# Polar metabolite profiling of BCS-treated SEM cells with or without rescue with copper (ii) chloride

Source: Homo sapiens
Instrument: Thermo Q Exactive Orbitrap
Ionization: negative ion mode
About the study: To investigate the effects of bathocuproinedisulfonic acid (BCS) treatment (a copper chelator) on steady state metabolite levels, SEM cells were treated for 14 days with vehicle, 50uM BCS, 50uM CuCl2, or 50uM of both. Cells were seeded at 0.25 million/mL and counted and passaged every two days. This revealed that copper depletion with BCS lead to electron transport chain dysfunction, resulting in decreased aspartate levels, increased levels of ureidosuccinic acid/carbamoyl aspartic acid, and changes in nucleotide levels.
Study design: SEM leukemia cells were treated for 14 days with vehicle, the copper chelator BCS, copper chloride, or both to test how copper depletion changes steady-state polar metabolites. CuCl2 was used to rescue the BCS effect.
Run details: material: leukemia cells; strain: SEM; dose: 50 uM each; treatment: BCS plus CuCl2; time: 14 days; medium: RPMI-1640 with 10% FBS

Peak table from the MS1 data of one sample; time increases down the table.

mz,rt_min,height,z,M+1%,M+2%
185.009,8.21,7.7e5,-,-,-
135.795,8.21,4.1e5,-,-,-
328.060,8.21,4.1e5,-,-,-
134.271,8.21,4.0e5,-,-,-
315.057,8.21,2.8e5,-,-,-
361.078,8.21,2.7e5,-,-,-
664.986,8.21,1.8e5,-,-,-
458.068,8.21,1.4e5,-,-,-
567.051,8.23,1.1e5,-,-,-
134.988,8.24,1.9e6,-,-,-
263.058,8.24,1.7e6,-,-,-
164.985,8.24,1.4e6,-,-,-
152.989,8.24,8.8e5,-,-,-
161.026,8.24,7.5e5,-,-,-
135.040,8.24,5.7e5,-,-,-
534.023,8.24,3.6e5,-,-,-
162.970,8.24,3.3e5,-,-,-
301.057,8.24,2.8e5,-,-,-
262.061,8.24,2.6e5,-,-,-
512.040,8.24,2.0e5,-,-,-
290.052,8.24,1.4e5,-,-,-
380.986,8.26,1.9e6,1,16,-
233.047,8.26,1.6e5,-,-,-
556.006,8.26,1.1e5,-,-,-
229.035,8.26,1.4e6,-,-,-
326.073,8.26,1.1e6,-,-,-
219.046,8.26,6.6e5,-,-,-
324.099,8.26,4.1e5,-,-,-
185.969,8.26,3.9e5,-,-,-
276.041,8.26,3.0e5,-,-,-
124.988,8.26,2.7e5,-,-,-
359.062,8.26,2.6e5,-,-,-
160.842,8.26,2.4e5,-,-,-
292.073,8.26,1.4e5,-,-,-
318.986,8.26,1.3e5,-,-,-
217.048,8.29,2.0e6,-,-,-
235.046,8.29,1.6e6,1,10,-
316.991,8.29,1.4e6,-,-,-
71.014,8.29,1.3e6,-,-,-
331.067,8.29,1.2e6,1,9,-
325.095,8.29,1.0e6,-,-,-
92.928,8.29,8.1e5,-,-,-
354.068,8.29,6.8e5,-,-,-
355.105,8.29,6.3e5,1,21,-
189.041,8.29,3.9e5,-,-,-
249.042,8.29,3.3e5,-,-,-
303.036,8.29,3.1e5,-,-,-
317.051,8.29,3.0e5,-,-,-
155.993,8.29,2.9e5,-,-,-
356.083,8.29,2.7e5,-,-,-
248.054,8.29,2.5e5,-,-,-
141.019,8.29,2.4e5,-,-,-
319.995,8.29,2.2e5,-,-,-
382.983,8.29,1.9e5,-,-,-
193.014,8.29,1.8e5,-,-,-
643.005,8.29,1.8e5,-,-,-
291.036,8.29,1.7e5,-,-,-
72.943,8.29,1.7e5,-,-,-
401.124,8.29,1.7e5,-,-,-
247.026,8.29,1.7e5,-,-,-
367.069,8.29,1.6e5,-,-,-
277.944,8.29,1.5e5,-,-,-
377.073,8.29,1.5e5,-,-,-
382.083,8.29,1.4e5,-,-,-
398.965,8.29,1.4e5,-,-,-
387.057,8.29,1.4e5,-,-,-
412.040,8.29,1.2e5,-,-,-
389.996,8.29,1.2e5,-,-,-
364.070,8.31,2.0e6,1,22,-
239.004,8.31,1.7e6,1,8,-
269.014,8.31,1.3e6,-,-,-
290.069,8.31,6.7e5,-,-,-
246.057,8.31,5.7e5,-,-,-
238.007,8.31,4.6e5,-,-,-
305.052,8.31,3.5e5,-,-,-
286.003,8.31,3.3e5,-,-,-
356.999,8.31,2.5e5,-,-,-
440.030,8.31,2.0e5,-,-,-
279.072,8.31,2.1e6,1,15,-
145.014,8.31,1.8e6,-,-,-
215.067,8.31,1.7e6,-,-,-
333.063,8.31,1.5e6,-,-,-
118.051,8.31,1.4e6,-,-,-
173.009,8.31,1.2e6,-,-,-
217.035,8.31,9.9e5,-,-,-
134.895,8.31,9.9e5,-,-,-
277.037,8.31,9.6e5,-,-,-
193.035,8.31,9.1e5,-,-,-
357.068,8.31,8.0e5,1,11,-
403.061,8.31,7.7e5,-,-,-
226.012,8.31,7.5e5,-,-,-
94.925,8.31,7.0e5,-,-,-
249.025,8.31,6.6e5,-,-,-
257.030,8.31,6.2e5,-,-,-
119.035,8.31,5.8e5,-,-,-
100.040,8.31,5.7e5,-,-,-
141.030,8.31,5.6e5,-,-,-
247.046,8.31,5.4e5,-,-,-
261.062,8.31,5.3e5,-,-,-
291.072,8.31,5.1e5,-,-,-
207.051,8.31,5.1e5,-,-,-
289.056,8.31,4.9e5,-,-,-
351.094,8.31,4.8e5,1,28,98
266.998,8.31,4.8e5,-,-,-
294.010,8.31,4.4e5,-,-,-
216.051,8.31,4.3e5,-,-,-
73.029,8.31,4.1e5,-,-,-
86.025,8.31,4.0e5,-,-,-
130.015,8.31,3.9e5,-,-,-
142.999,8.31,3.8e5,-,-,-
208.935,8.31,3.7e5,-,-,-
213.982,8.31,3.6e5,-,-,-
234.062,8.31,3.5e5,-,-,-
262.057,8.31,3.5e5,-,-,-
263.041,8.31,3.4e5,-,-,-
205.035,8.31,3.3e5,-,-,-
342.980,8.31,3.1e5,-,-,-
201.017,8.31,3.0e5,-,-,-
199.025,8.31,3.0e5,-,-,-
268.018,8.31,3.0e5,-,-,-
318.065,8.31,2.9e5,-,-,-
241.035,8.31,2.8e5,-,-,-
289.072,8.31,2.3e5,-,-,-
262.074,8.31,2.2e5,-,-,-
561.988,8.31,2.2e5,-,-,-
251.004,8.31,2.2e5,-,-,-
135.945,8.31,2.1e5,-,-,-
319.067,8.31,2.1e5,-,-,-
243.051,8.31,2.1e5,-,-,-
616.088,8.31,2.0e5,-,-,-
329.153,8.31,1.9e5,-,-,-
313.057,8.31,1.7e5,-,-,-
346.992,8.31,1.7e5,-,-,-
198.022,8.31,1.7e5,-,-,-
323.079,8.31,1.7e5,-,-,-
347.062,8.31,1.6e5,-,-,-
548.041,8.31,1.6e5,-,-,-
249.991,8.31,1.6e5,-,-,-
366.988,8.31,1.6e5,-,-,-
285.956,8.31,1.6e5,-,-,-
283.958,8.31,1.5e5,-,-,-
443.105,8.31,1.4e5,-,-,-
458.041,8.31,1.4e5,-,-,-
558.999,8.31,1.4e5,-,-,-
244.046,8.31,1.4e5,-,-,-
266.002,8.31,1.3e5,-,-,-
299.040,8.31,1.2e5,-,-,-
327.076,8.31,1.1e5,-,-,-
355.052,8.33,1.6e6,1,15,-
259.046,8.33,1.0e6,1,15,-
381.080,8.33,8.7e5,-,-,-
363.073,8.33,7.5e5,-,-,-
329.052,8.33,3.0e5,1,15,-
369.014,8.33,2.3e5,-,-,-
427.073,8.33,1.3e5,-,-,-
273.042,8.33,1.1e5,-,-,-
388.068,8.33,1.1e5,-,-,-
219.051,8.34,1.7e6,1,12,-
214.996,8.34,1.1e6,-,-,-
99.009,8.34,1.1e6,-,-,-
382.063,8.34,6.8e5,-,-,-
361.058,8.34,6.0e5,-,-,-
179.056,8.34,4.6e5,-,-,-
216.993,8.34,4.5e5,-,-,-
201.041,8.34,3.9e5,-,-,-
379.069,8.34,3.1e5,-,-,-
83.014,8.34,2.6e5,-,-,-
320.080,8.34,2.4e5,-,-,-
346.060,8.34,2.4e5,-,-,-
307.067,8.34,2.4e5,-,-,-
275.041,8.34,2.3e5,-,-,-
393.048,8.34,2.1e5,-,-,-
513.024,8.34,2.0e5,-,-,-
423.096,8.34,2.0e5,-,-,-
471.099,8.34,2.0e5,1,38,-
261.073,8.34,2.0e5,-,-,-
322.047,8.34,1.9e5,-,-,-
233.030,8.34,1.6e5,-,-,-
265.057,8.34,1.3e5,-,-,-
126.020,8.34,1.3e5,-,-,-
486.037,8.34,1.2e5,-,-,-
413.038,8.34,1.2e5,-,-,-
293.997,8.34,1.1e5,-,-,-
586.993,8.35,1.5e6,1,34,14
389.052,8.35,9.3e5,-,-,-
241.047,8.35,1.3e5,-,-,-
115.004,8.36,2.1e6,-,-,-
390.036,8.36,1.4e6,-,-,-
210.041,8.36,7.2e5,-,-,-
247.994,8.36,6.4e5,-,-,-
249.062,8.36,4.5e5,-,-,-
371.047,8.36,4.4e5,-,-,-
808.123,8.36,4.1e5,-,-,-
422.003,8.36,2.9e5,-,-,-
394.992,8.36,2.7e5,-,-,-
294.994,8.36,2.6e5,-,-,-
215.020,8.36,2.3e5,-,-,-
291.053,8.36,2.2e5,-,-,-
187.098,8.36,1.9e5,-,-,-
332.031,8.36,1.9e5,-,-,-
